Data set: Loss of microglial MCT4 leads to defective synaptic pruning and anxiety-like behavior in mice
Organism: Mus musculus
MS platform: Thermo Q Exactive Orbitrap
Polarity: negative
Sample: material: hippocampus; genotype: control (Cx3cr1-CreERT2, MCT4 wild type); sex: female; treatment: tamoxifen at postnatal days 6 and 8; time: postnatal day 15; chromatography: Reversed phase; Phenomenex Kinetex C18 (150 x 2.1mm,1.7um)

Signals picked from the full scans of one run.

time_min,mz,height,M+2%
2.30,119.043,6.4e3,-
2.30,172.070,5.5e3,-
2.30,187.081,4.4e3,-
2.30,264.100,4.3e3,-
2.30,110.043,3.9e3,-
2.31,134.071,1.6e4,-
2.31,122.054,3.6e3,-
2.32,857.518,1.0e5,15
2.32,341.174,6.1e4,33
2.32,529.465,5.2e4,-
2.32,135.893,4.5e4,-
2.32,470.260,4.1e4,-
2.32,403.324,3.3e4,-
2.32,403.288,2.9e4,-
2.32,387.293,2.6e4,-
2.32,299.259,2.4e4,-
2.32,373.277,2.0e4,-
2.32,132.899,1.9e4,-
2.32,525.201,1.4e4,-
2.32,137.890,1.4e4,-
2.32,617.481,1.3e4,-
2.32,527.253,9.5e3,-
2.32,379.243,8.4e3,-
2.32,381.260,6.8e3,-
2.32,590.338,6.0e3,-
2.32,187.098,5.4e3,-
2.32,536.407,5.4e3,-
2.32,776.544,5.0e3,-
2.32,818.591,5.0e3,-
2.32,176.093,5.0e3,-
2.32,537.383,4.5e3,-
2.32,377.272,4.2e3,-
2.32,540.329,3.2e3,-
2.33,407.265,8.6e4,-
2.33,454.273,8.0e4,-
2.33,425.185,4.1e4,-
2.33,687.578,3.3e4,-
2.33,297.243,2.5e4,-
2.33,449.294,2.3e4,-
2.33,361.278,1.7e4,-
2.33,451.291,1.4e4,-
2.33,465.306,1.4e4,-
2.33,389.343,1.3e4,-
2.33,597.367,1.2e4,-
2.33,97.328,1.1e4,-
2.33,363.184,1.1e4,-
2.33,611.329,7.9e3,-
2.33,93.824,7.7e3,-
2.33,447.235,6.9e3,-
2.33,689.581,6.5e3,-
2.33,513.237,6.4e3,-
2.33,256.236,5.6e3,-
2.33,481.301,5.5e3,-
2.33,703.596,5.2e3,-
2.35,203.093,4.0e3,-
2.36,225.185,7.6e4,-
2.36,299.201,4.9e4,-
2.36,121.028,3.6e4,-
2.36,180.033,1.8e4,-
2.36,347.262,1.3e4,-
2.36,455.276,1.1e4,-
2.36,392.319,1.0e4,-
2.36,374.281,5.9e3,-
2.36,130.956,4.5e3,-
2.37,521.219,9.1e3,-
2.37,94.924,6.9e3,-
2.37,389.253,6.5e3,-
2.37,102.955,5.5e3,-
2.37,99.044,4.1e3,-
2.37,215.068,3.6e3,-
2.38,141.019,9.3e4,-
2.38,118.003,6.1e4,-
2.38,132.019,4.8e4,-
2.38,144.019,3.4e4,-
2.38,156.030,3.3e4,-
2.38,80.000,2.9e4,-
2.38,182.046,2.8e4,-
2.38,102.008,2.7e4,-
2.38,103.016,2.5e4,-
2.38,128.011,2.2e4,-
2.38,168.030,2.1e4,-
2.38,158.035,2.1e4,-
2.38,109.003,1.8e4,-
2.38,154.027,1.1e4,-
2.38,195.042,1.1e4,-
2.38,132.006,1.1e4,-
2.38,171.041,1.0e4,-
2.38,169.038,8.7e3,-
2.38,187.025,7.7e3,-
2.38,128.024,7.7e3,-
2.38,172.050,6.7e3,-
2.38,197.046,6.2e3,-
2.38,145.027,6.0e3,-
2.38,197.082,5.8e3,-
2.38,85.003,5.6e3,-
2.38,468.233,5.6e3,-
2.38,172.038,4.4e3,-
2.38,223.037,4.0e3,-
2.38,147.055,3.8e3,-
2.38,461.291,3.5e3,-
2.39,93.008,9.1e4,-
2.39,116.024,6.8e4,-
2.39,117.019,6.2e4,-
2.39,301.217,5.0e4,-
2.39,239.059,2.8e4,-
2.39,165.040,1.3e4,-
2.39,121.022,4.9e3,-
2.40,202.036,6.5e3,-
2.40,207.042,6.0e3,-
2.40,174.030,5.7e3,-
2.40,156.019,5.5e3,-
2.40,165.019,5.2e3,-
2.40,129.044,4.4e3,-
2.40,174.066,4.4e3,-
2.41,524.278,3.9e4,-
2.41,251.201,2.3e4,-
2.41,388.297,8.5e3,-
2.41,107.995,6.0e3,-
2.41,85.028,5.3e3,-
2.41,213.149,4.8e3,-
2.41,522.220,3.6e3,-
2.41,437.290,2.4e4,-
2.41,423.273,1.4e4,-
2.43,213.185,3.3e4,-
2.43,187.097,2.3e4,-
2.43,109.998,4.6e3,-
2.43,151.061,3.6e3,-
2.44,446.241,3.6e4,-
2.44,701.538,7.7e3,-
2.44,282.252,7.6e3,-
2.45,769.502,2.7e4,-
2.45,789.507,2.3e4,-
2.45,535.406,1.5e4,-
2.45,807.517,1.4e4,-
2.45,795.517,1.2e4,-
2.45,450.295,6.7e3,-
2.45,397.254,6.1e3,-
2.45,152.045,4.1e3,-
2.46,251.201,4.1e4,-
2.46,735.505,3.3e4,-
2.46,243.087,3.5e3,-
2.46,283.118,3.0e3,-
2.47,657.528,9.9e4,-
2.47,277.217,9.7e4,-
2.47,363.209,6.4e4,-
2.47,552.272,5.8e4,-
2.47,171.102,4.4e4,-
2.47,157.122,1.7e4,-
2.47,111.007,5.0e3,-
2.47,239.201,4.3e4,-
2.47,213.076,5.6e3,-
2.47,93.044,5.0e3,-
2.47,374.281,5.0e3,-
2.47,378.303,5.0e3,-
2.47,155.070,4.3e3,-
2.47,229.084,4.2e3,-
2.47,331.140,4.0e3,-
2.48,129.044,5.3e3,-
2.49,389.288,2.6e4,-
2.49,157.086,1.6e4,-
2.49,171.138,6.4e3,-
2.49,85.028,5.6e3,-
2.49,362.281,3.6e3,-
2.49,468.233,3.2e3,-
2.50,289.129,4.5e3,-
2.51,121.028,3.6e4,-
2.51,127.000,2.7e4,-
2.51,378.292,2.0e4,-
2.51,99.924,8.9e3,-
2.51,226.996,7.9e3,-
2.51,242.985,7.2e3,-
2.51,99.007,7.0e3,-
2.51,97.064,5.9e3,-
2.51,151.039,5.9e3,-
2.51,99.044,5.5e3,-
2.51,125.023,5.2e3,-
2.51,259.118,4.7e3,-
2.51,114.018,4.6e3,-
2.52,469.290,8.4e3,-
2.52,135.044,5.4e3,-
2.53,500.278,4.8e4,-
2.53,100.998,4.1e4,-
2.53,204.088,6.6e3,-
2.53,148.033,6.1e3,-
2.53,112.014,4.8e3,-
2.53,187.025,4.2e3,-
2.53,122.071,4.1e3,-
2.53,524.277,4.7e4,-
2.53,180.033,2.0e4,-
2.53,172.957,6.7e3,-
2.53,526.202,5.8e3,-
2.53,503.209,5.8e3,-
2.53,125.899,5.2e3,-
2.53,419.151,4.8e3,-
2.55,112.987,5.7e3,-
2.56,399.220,9.8e4,-
2.56,711.505,4.7e4,-
2.56,75.808,2.8e4,-
2.56,777.625,1.7e4,-
2.56,371.220,1.3e4,-
